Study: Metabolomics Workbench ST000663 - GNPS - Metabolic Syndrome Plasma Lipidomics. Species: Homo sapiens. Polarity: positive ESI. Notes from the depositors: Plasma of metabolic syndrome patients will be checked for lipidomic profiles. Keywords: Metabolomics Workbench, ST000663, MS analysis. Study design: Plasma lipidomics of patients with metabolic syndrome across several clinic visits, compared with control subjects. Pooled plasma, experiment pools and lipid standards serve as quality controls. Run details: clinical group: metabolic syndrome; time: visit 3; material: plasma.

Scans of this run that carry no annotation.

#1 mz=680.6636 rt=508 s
59.063 [0.149]
264.270 [0.033]
439.200 [0.031]
495.259 [0.143]
551.326 [0.160]
604.598 [0.054]
607.389 [0.253]
662.643 [0.061]
663.450 [0.691]
680.661 [1.000]

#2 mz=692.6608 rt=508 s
59.062 [0.048]
59.068 [0.048]
264.274 [0.051]
280.264 [0.039]
301.067 [0.041]
319.265 [0.052]
337.256 [0.075]
339.284 [0.086]
341.293 [0.043]
356.980 [0.044]
369.355 [0.152]
454.427 [0.058]
606.608 [0.241]
630.614 [0.083]
630.638 [0.074]
648.611 [0.045]
657.566 [0.045]
674.630 [0.091]
675.503 [0.076]
675.554 [0.338]
675.582 [0.051]
692.660 [1.000]

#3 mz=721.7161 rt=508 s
59.063 [0.083]
264.268 [0.325]
282.281 [0.052]
313.143 [0.075]
314.149 [0.049]
321.206 [0.066]
370.351 [0.092]
377.232 [0.075]
391.271 [0.068]
404.321 [0.062]
405.320 [0.080]
574.598 [0.049]
580.534 [0.374]
586.597 [0.061]
604.600 [1.000]
622.595 [0.108]
622.622 [0.145]
630.603 [0.172]
630.625 [0.148]
661.511 [0.273]
661.554 [0.109]
721.715 [0.507]

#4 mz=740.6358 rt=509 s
119.029 [0.113]
264.266 [0.052]
265.271 [0.022]
282.275 [0.039]
306.291 [0.042]
350.338 [0.032]
350.348 [0.021]
369.358 [0.020]
453.353 [0.037]
467.368 [0.426]
467.401 [0.025]
551.505 [0.148]
605.612 [0.025]
723.410 [0.077]
740.631 [1.000]

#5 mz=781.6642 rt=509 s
184.072 [0.070]
306.275 [0.186]
339.223 [0.044]
361.274 [0.117]
661.515 [0.094]
719.267 [0.066]
720.578 [0.150]
721.493 [0.066]
721.517 [0.182]
721.581 [1.000]
721.642 [0.066]
722.475 [0.094]
746.512 [0.068]
764.516 [0.171]

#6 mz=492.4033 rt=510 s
102.129 [1.000]
251.045 [0.109]
307.112 [0.259]
363.177 [0.328]
378.338 [0.134]
411.098 [0.070]
419.235 [0.318]
475.294 [0.437]

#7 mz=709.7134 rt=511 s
59.061 [0.014]
88.113 [0.332]
264.275 [0.038]
431.348 [0.054]
432.362 [0.016]
473.393 [0.017]
504.412 [0.018]
604.600 [0.234]
619.509 [0.039]
622.618 [0.019]
630.603 [0.033]
633.526 [0.046]
649.522 [0.020]
668.255 [0.067]
707.450 [0.028]
709.711 [1.000]

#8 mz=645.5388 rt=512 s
628.616 [0.010]
645.545 [1.000]

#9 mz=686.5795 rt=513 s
149.024 [0.024]
221.087 [0.030]
281.051 [0.017]
385.332 [0.180]
391.294 [0.098]
429.082 [0.031]
431.072 [0.031]
628.494 [0.012]
635.371 [0.025]
651.592 [0.089]
669.438 [0.051]
686.587 [1.000]

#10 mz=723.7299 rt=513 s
102.129 [0.320]
147.116 [0.094]
161.130 [0.040]
175.150 [0.107]
219.175 [0.047]
244.212 [0.041]
301.218 [0.080]
302.215 [0.069]
302.231 [0.046]
319.225 [0.088]
320.223 [0.055]
320.240 [0.083]
369.355 [0.718]
370.353 [1.000]
431.337 [0.044]
606.607 [0.101]
632.625 [0.079]
688.574 [0.399]
723.727 [0.706]

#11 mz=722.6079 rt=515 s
319.231 [0.108]
369.351 [1.000]
605.605 [0.088]
668.564 [0.051]
669.562 [0.065]
722.598 [0.632]

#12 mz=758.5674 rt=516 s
147.065 [0.082]
149.045 [0.066]
184.073 [0.263]
207.031 [0.079]
221.084 [0.225]
225.042 [0.041]
266.999 [0.057]
281.051 [1.000]
295.104 [0.068]
299.062 [0.219]
326.966 [0.097]
341.018 [0.487]
355.072 [0.356]
359.028 [0.106]
415.036 [0.416]
429.088 [0.622]
475.002 [0.043]
503.106 [0.979]
755.771 [0.040]
758.566 [0.823]

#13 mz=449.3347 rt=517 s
59.062 [1.000]
275.010 [0.049]
449.336 [0.982]

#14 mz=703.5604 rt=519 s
184.080 [0.068]
268.001 [0.023]
298.089 [0.016]
335.212 [0.081]
342.018 [0.025]
355.068 [0.104]
356.064 [0.013]
356.080 [0.043]
371.092 [0.062]
371.113 [0.027]
372.106 [0.102]
430.090 [0.176]
445.116 [0.015]
446.116 [0.029]
446.133 [0.010]
671.606 [0.024]
703.566 [1.000]

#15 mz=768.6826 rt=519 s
88.115 [0.302]
184.074 [1.000]
269.234 [0.043]
310.316 [0.721]
311.318 [0.184]
361.275 [0.198]
361.296 [0.049]
627.526 [0.065]
768.689 [0.856]

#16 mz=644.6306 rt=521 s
266.285 [0.028]
278.285 [0.305]
296.289 [0.052]
614.614 [0.038]
626.620 [0.126]
644.628 [1.000]

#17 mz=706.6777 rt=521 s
59.063 [0.222]
184.075 [0.045]
313.272 [0.050]
333.278 [0.568]
339.289 [0.471]
369.351 [0.054]
385.345 [0.334]
407.320 [0.057]
409.320 [0.134]
411.340 [0.125]
547.451 [0.177]
573.487 [0.068]
630.635 [0.095]
671.556 [1.000]
689.573 [0.940]
706.682 [0.997]

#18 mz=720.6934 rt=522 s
59.063 [0.118]
88.113 [0.021]
161.134 [0.012]
167.030 [0.015]
184.074 [0.067]
191.961 [0.013]
205.100 [0.040]
313.150 [0.044]
369.355 [0.041]
391.282 [0.046]
579.530 [0.291]
605.555 [0.040]
644.646 [0.024]
662.651 [0.018]
703.395 [0.012]
703.560 [0.043]
720.690 [1.000]

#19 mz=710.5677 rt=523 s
219.172 [0.093]
255.120 [0.070]
311.163 [0.167]
521.396 [0.145]
575.434 [0.041]
577.459 [0.489]
633.525 [1.000]
710.564 [0.366]

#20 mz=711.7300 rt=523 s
311.163 [0.044]
577.455 [0.042]
578.465 [0.337]
633.516 [0.045]
634.526 [1.000]
711.733 [0.087]

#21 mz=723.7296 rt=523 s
88.113 [0.378]
264.268 [0.049]
369.350 [0.036]
370.355 [0.040]
600.598 [0.024]
618.616 [0.229]
624.634 [0.016]
636.624 [0.107]
723.731 [1.000]

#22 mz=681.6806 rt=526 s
250.248 [0.109]
264.267 [0.214]
282.277 [0.058]
381.334 [0.050]
495.263 [0.079]
496.262 [0.055]
496.281 [0.098]
551.341 [0.103]
552.324 [0.186]
552.344 [0.095]
600.609 [0.139]
608.390 [0.333]
618.618 [0.972]
619.619 [0.063]
636.631 [0.337]
646.579 [0.109]
663.636 [0.065]
664.454 [1.000]

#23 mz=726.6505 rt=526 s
88.113 [0.217]
297.283 [0.062]
336.237 [0.049]
358.215 [0.051]
367.242 [0.068]
369.339 [0.189]
590.394 [0.087]
618.629 [0.067]
619.634 [0.067]
621.531 [0.089]
668.620 [1.000]
709.487 [0.071]

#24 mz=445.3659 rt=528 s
107.085 [0.057]
137.063 [0.128]
139.077 [0.194]
193.080 [0.229]
205.120 [0.157]
296.991 [0.189]
307.301 [0.281]
399.385 [0.219]
445.361 [1.000]

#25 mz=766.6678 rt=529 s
88.113 [0.219]
184.075 [0.016]
291.233 [0.010]
766.665 [1.000]

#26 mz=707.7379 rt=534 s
88.111 [0.230]
135.114 [0.083]
338.271 [0.113]
339.234 [0.038]
385.336 [0.020]
409.371 [0.083]
620.503 [0.356]
620.635 [0.025]
632.648 [0.103]
639.663 [0.026]
644.606 [0.078]
644.670 [0.078]
648.546 [0.078]
648.571 [0.026]
662.634 [0.053]
672.605 [0.344]
707.733 [1.000]

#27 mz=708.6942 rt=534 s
59.063 [0.162]
88.112 [0.009]
264.267 [0.014]
409.324 [0.009]
411.350 [0.029]
437.362 [0.014]
463.369 [0.012]
465.380 [0.010]
491.407 [0.041]
519.441 [0.049]
547.466 [0.012]
575.496 [0.009]
603.528 [0.008]
632.633 [0.037]
691.584 [0.010]
706.428 [0.011]
708.695 [1.000]

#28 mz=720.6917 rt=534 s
88.114 [0.048]
135.123 [0.045]
149.023 [0.062]
184.074 [0.079]
313.141 [0.152]
330.167 [0.070]
335.221 [0.094]
337.280 [0.065]
339.296 [0.047]
369.350 [1.000]
391.285 [0.219]
519.438 [0.088]
579.526 [0.430]
579.572 [0.047]
633.624 [0.049]
634.628 [0.049]
634.648 [0.073]
652.648 [0.066]
660.601 [0.066]
685.562 [0.101]
703.560 [0.205]
720.687 [0.126]

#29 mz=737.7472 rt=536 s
88.113 [0.426]
264.268 [0.055]
632.629 [0.251]
650.639 [0.102]
737.745 [1.000]

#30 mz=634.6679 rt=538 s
252.269 [0.064]
253.272 [0.101]
264.268 [0.582]
265.271 [0.694]
266.274 [0.302]
268.299 [0.382]
282.277 [0.147]
283.282 [0.064]
286.314 [0.041]
370.397 [0.066]
578.450 [0.062]
616.630 [1.000]
